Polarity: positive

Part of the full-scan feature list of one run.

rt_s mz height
851 540.440 4.8e1
852 496.404 5.8e1
852 487.363 5.1e1
852 396.346 4.9e1
852 366.317 4.6e1
852 460.386 3.8e1
852 570.448 1.4e2
852 223.989 8.4e1
852 659.495 4.6e1
852 460.379 3.8e1
852 142.993 3.7e1
852 434.373 3.6e1
853 484.379 8.8e1
853 478.434 6.6e1
853 488.412 4.5e1
853 566.550 4.0e1
853 578.548 3.5e1
853 554.551 3.4e1
853 448.385 6.1e1
853 678.242 4.5e1
853 506.457 4.4e1
853 562.506 4.0e1
853 532.477 3.6e1
853 616.456 3.6e1
854 526.422 1.3e2
854 141.986 6.1e1
854 508.469 5.6e1
854 394.340 5.2e1
854 510.487 4.1e1
854 437.389 4.0e1
854 156.994 3.4e1
854 410.359 7.8e1
854 465.402 5.8e1
854 659.507 5.5e1
854 512.408 5.1e1
854 425.377 4.3e1
855 454.399 9.5e1
855 476.420 7.3e1
855 421.342 4.6e1
855 424.380 8.5e1
856 614.474 1.4e2
856 441.419 3.8e1
856 145.956 3.4e1
856 528.411 8.8e1
856 562.520 5.2e1
856 414.400 4.1e1
857 525.506 3.3e1
857 530.456 3.7e1
857 427.403 3.6e1
858 550.509 5.4e1
858 584.472 4.8e1
858 518.459 3.9e1
858 426.401 7.2e1
858 615.480 5.8e1
858 540.442 4.7e1
858 527.429 4.7e1
858 356.384 4.6e1
858 380.323 4.5e1
858 483.396 4.4e1
858 560.497 3.7e1
859 422.369 5.5e1
859 421.348 5.2e1
859 538.521 4.5e1
859 556.446 5.4e1
859 474.396 5.2e1
859 396.340 5.0e1
859 576.528 4.7e1
859 442.435 3.9e1
859 493.441 3.4e1
860 526.429 1.3e2
860 496.438 8.9e1
860 592.563 4.2e1
860 141.985 7.2e1
860 498.395 5.7e1
860 443.327 4.7e1
860 507.455 3.7e1
860 514.417 3.4e1
861 410.353 8.6e1
862 526.423 1.2e2
862 440.415 9.2e1
862 335.276 4.3e1
862 529.412 3.7e1
862 436.386 7.9e1
862 542.428 5.1e1
862 584.466 4.3e1
862 616.458 3.9e1
862 144.985 3.7e1
863 570.453 1.3e2
863 571.446 5.5e1
863 508.473 5.3e1
863 481.444 3.6e1
863 463.408 3.5e1
863 100.013 3.5e1
863 604.569 3.4e1
863 474.404 5.2e1
863 158.964 4.1e1
863 523.478 3.5e1
864 439.399 5.2e1
864 558.488 3.7e1
864 703.522 3.4e1
864 408.358 7.1e1
864 556.439 5.1e1
864 566.555 4.3e1
864 500.418 3.8e1
864 551.523 3.6e1
865 564.531 5.9e1
865 602.542 5.3e1
865 412.385 5.0e1
865 790.564 4.2e1
865 115.968 4.2e1
865 703.535 3.7e1
865 592.568 4.7e1
865 477.417 4.3e1
865 434.375 4.2e1
865 495.454 3.9e1
865 606.580 3.9e1
866 658.496 1.0e2
866 504.450 5.5e1
866 590.552 5.0e1
866 574.521 4.2e1
866 154.972 3.8e1
866 747.546 3.6e1
866 672.509 3.6e1
867 439.391 5.2e1
867 540.535 4.6e1
867 716.533 4.6e1
867 486.404 3.7e1
867 537.496 3.5e1
867 410.359 8.9e1
867 443.331 4.3e1
868 520.477 5.6e1
868 412.392 5.1e1
868 582.587 3.7e1
868 449.384 3.5e1
868 702.513 7.5e1
868 451.397 6.2e1
868 524.496 6.0e1
868 366.321 4.9e1
868 441.423 4.4e1
869 516.439 4.6e1
869 628.485 3.8e1
869 414.398 4.9e1
869 622.603 3.6e1
870 468.443 9.3e1
870 571.461 6.3e1
870 422.371 6.2e1
870 439.401 5.8e1
870 529.418 5.1e1
870 634.613 3.7e1
870 420.353 3.4e1
870 427.388 3.4e1
870 562.520 6.6e1
870 508.476 6.5e1
870 576.534 5.9e1
870 141.960 4.7e1
870 588.534 4.6e1
870 540.445 4.1e1
871 424.380 8.9e1
871 600.485 6.9e1
871 502.425 6.4e1
871 474.397 5.7e1
871 423.343 5.3e1
871 460.379 5.1e1
871 574.511 5.0e1
871 500.419 4.8e1
871 568.569 4.4e1
871 618.586 4.4e1
871 149.024 3.7e1
871 513.417 3.6e1
871 533.474 3.5e1
871 760.551 3.3e1
871 462.399 8.1e1
871 494.459 7.8e1
871 586.491 6.5e1
871 580.560 6.4e1
871 503.423 4.8e1
871 335.274 4.6e1
871 446.366 3.9e1
871 526.525 3.8e1
871 790.570 3.7e1
871 144.982 3.7e1
871 549.506 3.5e1
872 528.415 1.1e2
872 520.472 7.1e1
872 467.431 6.5e1
872 394.344 5.1e1
872 427.405 3.5e1
872 604.567 4.6e1
872 545.473 4.5e1
872 622.611 3.7e1
872 142.993 3.6e1
873 284.911 6.2e1
873 592.556 5.1e1
873 445.316 4.6e1
873 463.406 4.5e1
873 367.185 4.4e1
873 620.588 3.9e1
873 526.420 1.2e2
873 448.383 6.1e1
873 380.322 5.5e1
874 396.340 5.3e1
874 507.467 5.0e1
874 423.351 4.6e1
874 158.965 3.6e1
874 504.444 8.7e1
874 422.364 5.4e1
874 463.396 5.1e1
874 401.286 3.4e1
874 154.978 3.4e1
875 440.418 1.1e2
875 600.512 5.1e1
875 434.367 4.7e1
875 411.357 3.8e1
876 243.886 7.6e1
876 485.376 4.8e1
876 443.327 3.7e1
876 524.506 7.7e1
876 455.433 5.4e1
876 366.315 5.0e1
876 628.478 3.9e1
877 438.394 1.4e2
877 534.492 7.4e1
877 475.402 4.8e1
877 591.547 3.8e1
878 186.981 8.7e1
878 453.414 8.3e1
878 562.518 7.3e1
878 542.427 6.4e1
878 463.406 4.4e1
878 427.393 3.6e1
878 607.582 3.4e1
878 426.405 8.3e1
878 502.434 7.7e1
878 477.415 6.3e1
878 509.471 5.8e1
878 408.355 5.5e1
878 380.328 4.6e1
879 440.404 1.4e2
879 538.526 7.4e1
879 467.437 6.9e1
879 479.428 6.7e1
879 546.484 5.9e1
879 594.589 5.0e1
879 394.337 4.8e1
879 616.456 4.0e1
879 549.501 3.9e1
879 585.497 3.6e1
879 446.368 3.5e1
879 550.519 8.4e1
879 497.473 4.2e1
879 543.448 3.8e1
879 531.457 3.8e1
880 455.439 6.3e1
880 474.404 6.0e1
880 422.375 6.0e1
880 558.489 5.2e1
880 527.432 4.7e1
880 573.466 4.4e1
880 412.382 4.4e1
880 636.629 3.8e1
880 437.376 3.8e1
880 552.541 7.8e1
880 428.415 6.0e1
880 507.466 5.6e1
880 440.345 5.4e1
880 142.995 3.9e1
880 499.393 3.6e1
881 424.380 9.7e1
881 496.472 8.2e1
881 465.412 8.0e1
881 578.551 7.7e1
881 702.517 7.0e1
881 540.437 6.5e1
881 521.473 5.6e1
881 604.558 5.4e1
881 608.595 4.7e1
881 533.470 4.4e1
881 158.970 3.8e1
881 256.264 1.2e2
881 614.480 1.2e2
881 606.582 6.4e1
881 574.521 5.8e1
881 654.316 5.8e1
881 396.343 5.4e1
881 537.508 4.3e1
882 520.478 1.2e2
882 410.352 8.6e1
882 451.399 6.5e1
882 495.462 7.3e1
882 519.463 5.0e1
883 488.415 9.2e1
883 548.505 8.1e1
883 448.389 6.4e1
883 558.495 5.2e1
883 610.611 4.3e1
883 462.406 8.6e1
883 498.388 7.7e1
883 511.488 4.7e1
883 577.545 4.1e1
883 443.326 3.9e1
884 546.493 6.7e1
884 539.534 4.4e1
884 141.960 4.1e1
884 484.381 1.1e2
884 465.417 8.6e1
884 702.527 6.0e1
884 441.411 5.1e1
884 498.492 4.7e1
885 453.416 7.7e1
885 571.460 6.0e1
885 394.342 5.7e1
885 596.601 4.9e1
885 565.541 4.6e1
885 435.361 3.9e1
885 425.384 3.9e1
885 658.498 8.3e1
885 503.432 5.8e1
885 535.495 5.4e1
885 421.351 4.0e1
885 461.384 3.5e1
886 606.575 6.0e1
886 549.499 4.8e1
886 449.379 4.2e1
886 528.419 1.2e2
886 513.424 4.5e1
886 486.393 4.5e1
886 541.442 3.7e1
886 515.435 3.6e1
887 223.989 1.0e2
887 186.981 8.3e1
887 485.378 4.7e1
887 421.344 4.5e1
887 446.367 4.3e1
887 411.365 3.7e1
887 567.556 3.7e1
887 526.520 6.4e1
887 600.505 6.3e1
887 607.586 3.6e1
888 438.393 1.3e2
888 410.351 1.0e2
888 426.399 7.4e1
888 604.563 7.0e1
888 580.568 7.0e1
888 529.428 6.7e1
888 531.463 5.1e1
888 512.403 6.9e1
888 474.398 6.1e1
888 441.421 6.0e1
888 489.410 5.8e1
888 587.522 4.1e1
888 612.514 4.0e1
888 409.350 3.5e1
889 523.494 6.2e1
889 475.399 4.7e1
889 443.334 4.7e1
889 624.624 4.2e1
889 589.547 3.8e1
889 790.558 3.5e1
889 658.614 3.4e1
889 408.356 6.6e1
889 434.369 5.8e1
889 512.505 5.3e1
889 547.486 4.8e1
889 543.451 4.7e1
889 379.305 3.9e1
889 645.596 3.7e1
889 545.484 3.7e1
889 640.560 3.7e1
890 542.439 1.0e2
890 501.413 4.4e1
890 790.567 4.1e1
890 391.285 3.7e1
890 270.279 1.4e2
890 521.479 7.5e1
890 500.413 6.2e1
890 598.505 4.9e1
890 561.494 4.1e1
891 570.452 1.2e2
891 484.473 9.3e1
891 283.282 9.0e1
891 455.432 7.3e1
891 551.511 7.2e1
891 414.405 5.6e1
891 245.883 4.2e1
891 617.572 3.6e1
891 612.523 3.4e1
891 398.374 3.4e1
892 528.423 1.3e2
892 524.505 1.0e2
892 436.388 8.7e1
892 434.365 5.9e1
892 463.401 5.5e1
892 460.384 4.5e1
892 286.905 3.8e1
892 703.520 3.7e1
892 644.592 3.6e1
892 424.371 1.2e2
892 594.580 9.3e1
892 483.454 8.1e1
892 591.555 5.2e1
